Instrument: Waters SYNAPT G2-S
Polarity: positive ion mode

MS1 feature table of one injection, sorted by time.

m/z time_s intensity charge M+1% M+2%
513.226 1423 2.4e2 - - -
918.187 1423 2.1e2 - - -
503.420 1423 4.3e2 - - -
325.352 1423 4.0e2 - - -
361.363 1423 3.7e2 - - -
752.502 1423 3.2e2 - - -
514.287 1423 2.2e2 - - -
492.271 1423 2.2e2 - - -
482.396 1423 2.8e2 - - -
325.205 1423 2.2e2 - - -
331.209 1423 3.6e2 - - -
337.278 1424 2.5e2 - - -
315.210 1424 2.2e2 - - -
325.210 1424 2.1e2 - - -
305.887 1424 2.1e2 - - -
917.199 1424 3.7e2 - - -
338.355 1424 4.0e2 - - -
570.443 1424 2.5e2 - - -
428.028 1424 2.3e2 - - -
860.125 1424 2.3e2 - - -
909.132 1424 2.1e2 - - -
526.421 1424 3.9e2 - - -
849.174 1424 2.8e2 - - -
505.262 1425 2.1e2 - - -
443.330 1425 2.1e2 - - -
335.336 1425 3.5e2 - - -
301.280 1425 2.3e2 - - -
461.265 1425 2.2e2 - - -
600.463 1425 2.1e2 - - -
333.330 1426 4.1e2 - - -
708.472 1426 3.5e2 1 34 -
854.152 1426 3.4e2 - - -
351.896 1426 2.6e2 - - -
283.212 1426 2.6e2 - - -
496.411 1427 2.0e2 - - -
600.456 1427 3.9e2 - - -
664.449 1427 3.4e2 1 53 -
461.268 1427 2.4e2 - - -
888.162 1428 2.7e2 - - -
933.168 1428 2.1e2 - - -
536.155 1428 2.4e2 - - -
908.137 1428 2.1e2 - - -
466.580 1428 3.8e2 - - -
851.167 1428 2.9e2 - - -
708.481 1428 3.5e2 - - -
338.962 1428 2.4e2 - - -
291.219 1428 2.5e2 - - -
889.150 1428 2.3e2 - - -
532.751 1429 3.1e2 - - -
890.103 1429 2.2e2 - - -
910.073 1429 2.8e2 - - -
429.311 1429 2.3e2 - - -
256.958 1429 4.1e2 - - -
314.876 1429 3.0e2 - - -
461.267 1429 3.1e2 - - -
751.218 1429 2.5e2 - - -
523.251 1430 3.8e2 - - -
874.155 1430 2.7e2 - - -
305.888 1430 2.7e2 - - -
559.320 1430 2.5e2 - - -
600.461 1430 2.5e2 - - -
309.321 1430 2.9e2 - - -
438.369 1430 2.7e2 - - -
444.326 1430 2.6e2 - - -
614.475 1430 2.1e2 - - -
526.424 1431 4.3e2 - - -
848.163 1431 4.1e2 - - -
664.451 1431 3.9e2 - - -
653.390 1431 3.6e2 - - -
512.407 1432 4.0e2 - - -
556.431 1432 3.8e2 - - -
894.120 1432 3.6e2 - - -
577.397 1432 2.7e2 - - -
513.227 1432 2.1e2 - - -
532.367 1433 2.6e2 - - -
258.275 1433 2.2e2 - - -
385.286 1433 3.3e2 - - -
405.255 1433 2.2e2 - - -
908.130 1433 3.5e2 - - -
331.709 1433 2.6e2 - - -
570.448 1433 2.4e2 - - -
837.128 1433 2.2e2 - - -
331.208 1433 3.6e2 - - -
279.277 1433 3.4e2 - - -
954.140 1433 2.8e2 - - -
559.317 1433 2.3e2 - - -
446.260 1433 4.3e2 - - -
424.356 1433 2.6e2 - - -
458.299 1433 2.4e2 - - -
198.158 1433 2.2e2 - - -
810.117 1434 3.9e2 - - -
341.259 1434 4.0e2 - - -
493.304 1434 3.0e2 - - -
1024.597 1434 2.7e2 - - -
513.234 1434 2.5e2 - - -
658.495 1434 2.4e2 - - -
644.482 1434 2.3e2 - - -
305.557 1434 3.9e2 - - -
407.328 1434 2.7e2 - - -
488.351 1434 3.5e2 1 26 -
874.125 1434 3.3e2 - - -
533.378 1434 2.3e2 - - -
338.354 1434 4.0e2 - - -
980.569 1434 3.5e2 - - -
258.275 1434 2.9e2 - - -
933.157 1434 2.6e2 - - -
932.172 1435 3.3e2 - - -
325.205 1435 2.5e2 - - -
854.173 1435 2.4e2 - - -
917.195 1435 4.2e2 - - -
492.273 1435 3.0e2 - - -
559.323 1435 2.6e2 - - -
938.170 1435 2.5e2 - - -
301.281 1435 2.4e2 - - -
338.239 1435 2.0e2 - - -
319.279 1436 3.4e2 - - -
270.310 1436 2.3e2 - - -
151.094 1436 3.1e2 - - -
337.281 1436 3.4e2 - - -
335.337 1436 3.3e2 - - -
890.113 1436 3.2e2 - - -
240.229 1436 3.0e2 - - -
908.128 1436 2.8e2 - - -
342.715 1436 2.2e2 - - -
933.167 1436 2.1e2 - - -
654.401 1437 2.6e2 - - -
331.205 1437 2.5e2 - - -
504.311 1437 2.3e2 - - -
644.485 1437 2.2e2 - - -
837.134 1437 3.1e2 - - -
514.286 1437 2.7e2 - - -
468.381 1437 4.3e2 - - -
369.237 1437 2.1e2 - - -
840.142 1437 2.1e2 - - -
936.549 1438 4.1e2 - - -
352.233 1438 2.7e2 - - -
315.213 1438 2.7e2 - - -
477.255 1438 2.3e2 - - -
505.261 1438 2.1e2 - - -
139.121 1438 3.4e2 - - -
338.356 1438 3.2e2 - - -
325.209 1438 2.8e2 - - -
171.146 1438 2.1e2 - - -
981.579 1438 2.4e2 - - -
617.322 1438 2.3e2 - - -
301.280 1438 2.3e2 - - -
851.161 1438 3.0e2 - - -
504.316 1438 2.8e2 - - -
338.961 1438 2.4e2 - - -
1068.624 1438 2.4e2 - - -
860.129 1438 2.3e2 - - -
570.447 1439 2.8e2 - - -
824.124 1439 2.6e2 - - -
761.510 1439 2.4e2 - - -
836.122 1439 3.2e2 - - -
892.515 1439 2.2e2 - - -
344.978 1439 2.1e2 - - -
937.550 1439 2.2e2 - - -
512.405 1439 3.0e2 - - -
565.345 1439 2.3e2 - - -
910.084 1440 2.4e2 - - -
893.523 1440 2.2e2 - - -
314.877 1440 3.2e2 - - -
932.166 1440 2.7e2 - - -
513.229 1440 2.2e2 - - -
543.304 1440 3.1e2 - - -
504.321 1440 3.1e2 - - -
874.141 1441 4.1e2 1 55 -
559.319 1441 3.1e2 - - -
631.386 1441 2.5e2 - - -
363.301 1441 2.3e2 - - -
262.977 1441 3.4e2 - - -
873.118 1441 2.2e2 - - -
570.442 1441 2.2e2 - - -
551.281 1441 2.1e2 - - -
333.258 1441 3.7e2 - - -
894.118 1441 2.4e2 - - -
854.169 1441 3.5e2 - - -
600.459 1441 2.9e2 - - -
163.073 1441 3.4e2 - - -
653.393 1441 3.3e2 - - -
283.210 1441 2.9e2 3 37 -
810.117 1441 2.7e2 - - -
330.248 1441 2.4e2 - - -
825.135 1441 2.3e2 - - -
139.121 1442 2.8e2 - - -
609.370 1442 2.7e2 - - -
308.702 1442 2.5e2 - - -
761.498 1442 2.2e2 - - -
399.246 1442 2.1e2 - - -
386.742 1442 3.5e2 - - -
306.224 1442 2.6e2 - - -
291.218 1443 3.9e2 - - -
309.323 1443 2.8e2 - - -
463.301 1443 2.7e2 - - -
325.349 1443 2.7e2 - - -
335.340 1443 2.6e2 - - -
504.414 1443 2.4e2 - - -
1112.654 1443 2.2e2 - - -
333.260 1443 3.0e2 - - -
614.472 1444 2.3e2 - - -
980.571 1444 2.4e2 1 71 -
730.520 1444 2.1e2 - - -
556.435 1444 2.4e2 - - -
874.151 1444 2.7e2 - - -
932.142 1444 2.5e2 - - -
910.086 1444 2.3e2 - - -
461.266 1444 2.3e2 - - -
279.275 1444 2.8e2 - - -
917.200 1444 2.7e2 - - -
365.132 1444 2.1e2 - - -
587.857 1445 3.8e2 - - -
351.897 1445 3.7e2 - - -
514.286 1445 3.2e2 - - -
565.343 1445 2.6e2 - - -
860.125 1445 2.3e2 - - -
532.750 1445 2.2e2 - - -
313.559 1445 3.5e2 - - -
171.146 1445 2.3e2 - - -
890.110 1445 2.1e2 - - -
560.322 1445 2.8e2 - - -
327.369 1445 2.4e2 - - -
658.502 1445 2.1e2 - - -
559.315 1445 2.5e2 - - -
874.137 1447 4.0e2 - - -
314.875 1447 3.0e2 - - -
504.419 1448 2.1e2 - - -
335.335 1448 3.0e2 - - -
892.524 1448 3.7e2 - - -
394.308 1448 3.3e2 - - -
342.716 1448 2.4e2 - - -
463.237 1448 2.3e2 - - -
916.198 1448 3.9e2 - - -
890.160 1448 3.7e2 - - -
504.318 1448 2.7e2 - - -
533.251 1448 2.6e2 - - -
342.910 1448 2.1e2 - - -
926.098 1449 2.5e2 - - -
198.156 1449 2.2e2 - - -
559.318 1449 3.4e2 - - -
320.568 1449 3.0e2 - - -
885.151 1449 2.7e2 - - -
337.281 1449 2.6e2 - - -
435.337 1449 2.5e2 - - -
274.174 1449 2.1e2 - - -
309.319 1449 2.3e2 - - -
897.213 1449 2.2e2 - - -
926.109 1449 4.3e2 - - -
448.247 1449 2.9e2 - - -
240.229 1449 2.4e2 - - -
400.263 1449 2.3e2 - - -
428.028 1449 2.5e2 - - -
543.329 1449 2.2e2 - - -
1068.622 1450 3.7e2 1 49 -
873.129 1450 3.4e2 - - -
309.322 1450 2.6e2 - - -
435.332 1450 2.3e2 - - -
1025.605 1450 2.4e2 - - -
526.420 1451 2.3e2 - - -
306.219 1451 2.3e2 - - -
889.144 1451 3.2e2 - - -
369.233 1451 2.1e2 - - -
314.878 1451 3.8e2 - - -
438.332 1452 4.1e2 - - -
331.211 1452 3.4e2 - - -
839.140 1452 2.9e2 1 76 -
614.473 1452 2.2e2 - - -
910.133 1452 4.4e2 - - -
824.126 1452 3.2e2 - - -
361.359 1452 3.2e2 - - -
854.162 1452 2.3e2 - - -
325.351 1452 4.1e2 - - -
283.212 1452 2.9e2 - - -
171.146 1452 2.5e2 - - -
343.221 1452 2.3e2 - - -
848.500 1452 2.1e2 - - -
1024.599 1452 4.0e2 - - -
399.352 1452 3.8e2 - - -
926.100 1452 3.5e2 1 49 -
885.654 1452 2.6e2 - - -
504.316 1453 3.3e2 - - -
338.356 1453 3.1e2 - - -
896.140 1453 2.6e2 - - -
331.709 1453 2.4e2 - - -
325.206 1453 2.7e2 - - -
359.194 1453 2.5e2 - - -
313.558 1454 2.6e2 - - -
421.305 1454 2.7e2 - - -
837.134 1454 2.3e2 - - -
874.142 1454 3.4e2 - - -
851.154 1454 3.2e2 - - -
421.230 1454 2.8e2 - - -
873.131 1454 2.6e2 - - -
504.419 1454 2.5e2 - - -
852.133 1454 2.4e2 - - -
877.168 1454 2.3e2 - - -
350.753 1454 2.1e2 - - -
339.927 1454 2.1e2 - - -
309.319 1454 3.6e2 - - -
906.124 1454 2.1e2 - - -
477.253 1454 2.6e2 - - -
895.229 1455 3.2e2 - - -
836.120 1455 2.4e2 - - -
1080.332 1455 2.2e2 - - -
980.573 1455 4.1e2 - - -
885.151 1455 3.2e2 - - -
452.567 1455 3.1e2 - - -
513.302 1455 2.9e2 - - -
399.348 1455 2.8e2 - - -
448.258 1455 2.7e2 - - -
504.319 1455 2.6e2 - - -
361.363 1455 2.3e2 - - -
810.115 1455 2.8e2 - - -
305.558 1455 2.2e2 - - -
299.336 1456 3.9e2 - - -
873.128 1456 3.6e2 - - -
937.560 1456 2.9e2 - - -
482.364 1456 2.1e2 - - -
180.976 1456 2.4e2 - - -
916.183 1456 3.0e2 - - -
308.703 1456 3.0e2 - - -
320.570 1457 3.3e2 - - -
421.310 1457 3.0e2 - - -
335.337 1457 2.6e2 - - -
932.138 1457 2.2e2 - - -
351.897 1457 4.2e2 - - -
981.579 1457 3.2e2 - - -
283.212 1457 3.8e2 - - -
339.923 1457 3.2e2 - - -
268.864 1457 2.3e2 - - -
840.149 1457 2.2e2 - - -
492.273 1458 3.2e2 - - -
361.362 1458 2.8e2 - - -
452.568 1458 2.6e2 - - -
198.156 1458 2.4e2 - - -
482.361 1458 2.4e2 - - -
487.316 1459 2.8e2 - - -
452.563 1459 2.8e2 - - -
313.557 1459 2.9e2 - - -
338.962 1459 2.1e2 - - -
240.228 1459 2.1e2 - - -
761.502 1459 2.3e2 - - -
890.108 1459 2.2e2 - - -
352.231 1459 2.2e2 - - -
244.638 1459 4.1e2 - - -
836.141 1459 2.8e2 - - -
853.174 1459 4.4e2 1 39 -
937.549 1459 4.2e2 - - -
305.559 1459 2.8e2 - - -
837.132 1459 2.6e2 - - -
306.222 1460 4.4e2 - - -
926.104 1460 2.6e2 - - -
124.023 1460 2.4e2 - - -
386.741 1461 3.1e2 - - -
893.526 1461 3.1e2 - - -
447.259 1461 2.7e2 - - -
270.312 1461 2.2e2 - - -
328.237 1461 2.1e2 - - -
916.194 1462 4.2e2 - - -
848.498 1462 2.2e2 - - -
300.545 1462 2.2e2 - - -
337.280 1462 2.8e2 - - -
448.245 1462 2.5e2 - - -
299.342 1462 2.2e2 - - -
139.121 1462 3.5e2 - - -
851.156 1462 2.8e2 - - -
874.150 1462 2.2e2 - - -
914.141 1462 3.8e2 - - -
504.419 1462 2.2e2 - - -
873.125 1463 4.0e2 1 33 -
315.210 1464 3.3e2 - - -
299.336 1464 2.5e2 - - -
171.110 1464 3.4e2 - - -
926.103 1464 2.3e2 - - -
934.139 1464 3.6e2 - - -
848.496 1465 3.5e2 - - -
360.361 1465 3.2e2 - - -
244.638 1465 2.4e2 - - -
852.145 1465 3.0e2 - - -
331.236 1465 2.9e2 - - -
428.029 1465 2.6e2 - - -
950.090 1465 2.4e2 - - -
503.420 1465 2.5e2 - - -
514.283 1465 2.1e2 - - -
180.975 1465 2.3e2 - - -
888.175 1465 2.6e2 - - -
868.169 1466 3.7e2 - - -
895.222 1466 3.4e2 1 61 -
914.152 1466 3.9e2 - - -
337.282 1466 2.6e2 - - -
873.133 1466 2.1e2 - - -
848.505 1466 2.6e2 - - -
448.250 1466 2.6e2 - - -
448.245 1466 3.4e2 - - -
331.205 1466 3.4e2 - - -
492.275 1467 2.5e2 - - -
556.437 1467 2.1e2 - - -
873.139 1467 2.5e2 - - -
477.255 1467 2.2e2 - - -
320.236 1468 3.4e2 - - -
